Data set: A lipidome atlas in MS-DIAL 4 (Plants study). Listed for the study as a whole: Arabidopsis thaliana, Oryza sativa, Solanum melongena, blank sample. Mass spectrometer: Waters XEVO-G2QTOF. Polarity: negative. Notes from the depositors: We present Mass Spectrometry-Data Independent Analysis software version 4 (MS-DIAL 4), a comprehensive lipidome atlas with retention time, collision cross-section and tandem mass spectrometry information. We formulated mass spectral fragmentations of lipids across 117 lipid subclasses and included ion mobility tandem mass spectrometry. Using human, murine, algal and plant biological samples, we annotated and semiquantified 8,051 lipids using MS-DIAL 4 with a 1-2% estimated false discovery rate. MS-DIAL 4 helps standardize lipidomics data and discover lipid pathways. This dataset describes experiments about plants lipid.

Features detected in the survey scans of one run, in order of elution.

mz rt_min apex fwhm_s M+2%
669.446 5.08 4.0e2 2 -
1023.687 5.08 2.8e2 3 -
1067.504 5.08 5.9e2 2 -
956.531 5.08 5.0e2 4 -
958.666 5.08 4.0e2 2 -
802.575 5.08 4.0e2 2 -
219.846 5.08 3.8e2 1 -
838.571 5.08 3.3e2 5 -
142.882 5.08 2.8e2 4 -
854.684 5.09 4.6e2 2 -
968.504 5.09 3.6e2 1 -
1012.548 5.09 3.4e2 3 -
989.635 5.09 6.8e2 4 -
1067.586 5.09 6.6e2 2 -
106.039 5.09 3.2e2 6 -
999.527 5.09 6.5e2 6 -
1013.530 5.09 4.5e2 2 -
322.716 5.09 3.1e2 3 -
115.925 5.09 3.1e2 2 -
969.668 5.09 3.0e2 4 -
221.846 5.09 2.6e2 2 -
670.452 5.09 2.4e2 2 -
144.883 5.10 3.1e2 9 -
1008.522 5.10 2.3e2 2 -
918.677 5.10 6.7e2 3 -
159.977 5.10 6.5e2 7 -
1067.611 5.10 6.5e2 2 -
952.643 5.10 6.0e2 4 -
842.601 5.10 4.8e2 3 -
1015.513 5.10 4.2e2 4 -
1011.578 5.10 3.8e2 1 -
959.494 5.10 3.2e2 2 -
983.541 5.10 3.1e2 6 -
1086.508 5.10 2.6e2 2 -
855.673 5.10 2.3e2 3 -
1016.661 5.11 4.2e2 6 -
504.415 5.11 3.8e2 2 -
944.520 5.11 3.4e2 2 -
142.884 5.11 3.3e2 1 -
804.622 5.11 5.0e2 3 -
